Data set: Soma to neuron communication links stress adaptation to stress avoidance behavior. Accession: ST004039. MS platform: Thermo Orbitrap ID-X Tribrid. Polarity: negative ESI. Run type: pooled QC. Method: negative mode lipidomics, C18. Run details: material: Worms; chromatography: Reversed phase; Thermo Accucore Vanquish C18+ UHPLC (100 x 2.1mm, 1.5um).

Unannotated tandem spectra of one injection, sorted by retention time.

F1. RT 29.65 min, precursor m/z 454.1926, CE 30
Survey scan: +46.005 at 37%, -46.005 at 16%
strong (>30%): 61.9883
medium (5-30%): 57.8158 105.8070 136.9065 226.1710

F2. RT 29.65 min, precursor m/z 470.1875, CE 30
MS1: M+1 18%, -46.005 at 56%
strong (>30%): 61.9883
medium (5-30%): 63.2659 116.1707 155.9379 351.9553

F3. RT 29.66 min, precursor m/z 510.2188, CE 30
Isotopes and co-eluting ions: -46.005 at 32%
strong (>30%): 61.9882
medium (5-30%): 101.3699 114.6462 186.6395 215.7115 494.6486

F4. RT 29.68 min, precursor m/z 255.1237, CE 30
strong (>30%): 99.0241 255.1232

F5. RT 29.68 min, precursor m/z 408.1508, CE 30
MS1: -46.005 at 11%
strong (>30%): 61.9883
medium (5-30%): 102.9207 111.6837 245.3420

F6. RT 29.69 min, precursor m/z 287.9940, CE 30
strong (>30%): 59.0138
medium (5-30%): 72.0943 171.0573 203.9743

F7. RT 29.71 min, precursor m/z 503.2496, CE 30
strong (>30%): 59.0137 91.8746 386.3849 401.9727 461.7095

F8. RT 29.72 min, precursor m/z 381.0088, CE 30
strong (>30%): 61.9884 217.0032
medium (5-30%): 59.0141 216.9811

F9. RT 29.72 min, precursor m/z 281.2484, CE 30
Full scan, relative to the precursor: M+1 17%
strong (>30%): 281.2485
weak (<5%): 50.1484 53.1558 74.8725 121.3275

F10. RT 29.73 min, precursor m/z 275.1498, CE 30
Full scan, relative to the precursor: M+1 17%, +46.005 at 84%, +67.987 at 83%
strong (>30%): 59.0139 113.0605 143.0711 262.9829 275.1524

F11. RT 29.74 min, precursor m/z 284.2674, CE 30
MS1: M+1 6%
strong (>30%): 284.2669
medium (5-30%): 56.9903 59.0139 86.9290 87.0088 223.0136

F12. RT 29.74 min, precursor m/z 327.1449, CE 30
strong (>30%): 84.1101 108.9387 181.0386 181.1089 192.0558 231.0025 279.3039 327.1476

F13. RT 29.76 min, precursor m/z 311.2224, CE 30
strong (>30%): 179.1556 198.9256 311.2205

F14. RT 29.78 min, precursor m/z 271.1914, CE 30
strong (>30%): 87.0085

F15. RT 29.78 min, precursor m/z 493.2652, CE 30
strong (>30%): 59.0138 61.9886 72.0193 336.3572

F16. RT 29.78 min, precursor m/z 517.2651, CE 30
strong (>30%): 59.0138 61.9883 95.9715 100.9338 113.0613 392.1324

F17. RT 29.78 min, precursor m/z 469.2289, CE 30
strong (>30%): 61.9883
medium (5-30%): 53.1336 60.5384 200.8292 363.2370

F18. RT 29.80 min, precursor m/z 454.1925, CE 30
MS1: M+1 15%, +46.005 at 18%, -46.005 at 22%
strong (>30%): 61.9884
medium (5-30%): 181.7879 269.0714 333.2795 390.0540

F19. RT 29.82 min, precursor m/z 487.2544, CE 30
strong (>30%): 54.9864 59.0138 100.9856 101.0601 160.8832 290.0600

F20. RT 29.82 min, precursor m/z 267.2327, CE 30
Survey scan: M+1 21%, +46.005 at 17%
strong (>30%): 267.2328
weak (<5%): 229.9807

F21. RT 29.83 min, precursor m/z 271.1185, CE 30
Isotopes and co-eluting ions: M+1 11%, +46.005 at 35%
strong (>30%): 87.0085 183.2132 271.1207

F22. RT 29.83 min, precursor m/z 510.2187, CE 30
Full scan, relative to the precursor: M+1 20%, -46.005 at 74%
strong (>30%): 61.9883
medium (5-30%): 72.0039 94.9805 118.8476

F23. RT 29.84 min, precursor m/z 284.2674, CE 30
strong (>30%): 284.2680
medium (5-30%): 59.0139 75.0585 145.9929

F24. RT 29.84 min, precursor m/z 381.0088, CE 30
strong (>30%): 217.0030
medium (5-30%): 59.0353 61.9885 145.0250

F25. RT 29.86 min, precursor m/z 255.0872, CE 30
strong (>30%): 255.2324
medium (5-30%): 255.1969
weak (<5%): 255.1231 255.2598

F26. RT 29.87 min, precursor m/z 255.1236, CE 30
strong (>30%): 87.0084

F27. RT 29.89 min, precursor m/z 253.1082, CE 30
strong (>30%): 51.1612 66.0637 131.3164 161.4680 209.1549

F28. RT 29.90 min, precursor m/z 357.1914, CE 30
strong (>30%): 59.0138 87.0088 144.9999 178.9575 200.8641 357.1943

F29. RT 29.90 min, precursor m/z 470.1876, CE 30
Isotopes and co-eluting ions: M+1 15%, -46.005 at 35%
strong (>30%): 61.9881
medium (5-30%): 56.7164 59.0135 65.5264 83.1556 111.4578 157.9485 163.6569 164.4321 191.5131

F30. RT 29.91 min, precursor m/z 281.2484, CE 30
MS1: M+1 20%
strong (>30%): 281.2486
weak (<5%): 122.9005 210.9504 275.1951

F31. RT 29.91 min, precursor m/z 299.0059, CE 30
strong (>30%): 217.0033
medium (5-30%): 59.0138 87.0091 263.1599

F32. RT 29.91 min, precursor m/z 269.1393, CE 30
strong (>30%): 269.2126 269.2495
medium (5-30%): 268.2364 269.1407

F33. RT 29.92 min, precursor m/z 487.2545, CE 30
strong (>30%): 59.0138 100.9332 215.0887 349.2859 396.7571 413.1981

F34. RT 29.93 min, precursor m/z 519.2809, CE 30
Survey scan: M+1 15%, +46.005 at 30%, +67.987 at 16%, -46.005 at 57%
strong (>30%): 59.0140 59.4430 61.9883 64.4586 67.6691 294.8038

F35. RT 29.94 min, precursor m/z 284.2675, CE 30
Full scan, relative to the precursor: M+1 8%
strong (>30%): 284.2674
medium (5-30%): 59.0138 82.1560 86.8587 263.4672

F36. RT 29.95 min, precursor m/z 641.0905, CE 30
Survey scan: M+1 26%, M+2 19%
strong (>30%): 94.9969 140.1047 158.9757 351.0709 439.2045

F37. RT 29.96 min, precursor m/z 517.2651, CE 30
strong (>30%): 61.9884 100.9337 221.2347 263.2226

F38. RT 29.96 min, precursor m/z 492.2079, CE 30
strong (>30%): 57.0346 59.0139 61.9883 141.8295

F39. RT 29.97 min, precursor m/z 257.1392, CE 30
strong (>30%): 87.0089 257.1390

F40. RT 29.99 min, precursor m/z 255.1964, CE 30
strong (>30%): 255.1970
medium (5-30%): 149.1362

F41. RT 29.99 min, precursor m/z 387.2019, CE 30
strong (>30%): 59.0138 87.0085 99.0931 141.0168 387.2076

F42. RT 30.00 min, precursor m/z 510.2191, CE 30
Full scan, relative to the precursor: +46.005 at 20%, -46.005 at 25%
strong (>30%): 61.9883
medium (5-30%): 94.9347 203.9979 469.7570

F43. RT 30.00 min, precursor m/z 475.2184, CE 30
strong (>30%): 50.9164 59.0137 132.9515 190.1245 206.8195 217.0035 313.2369
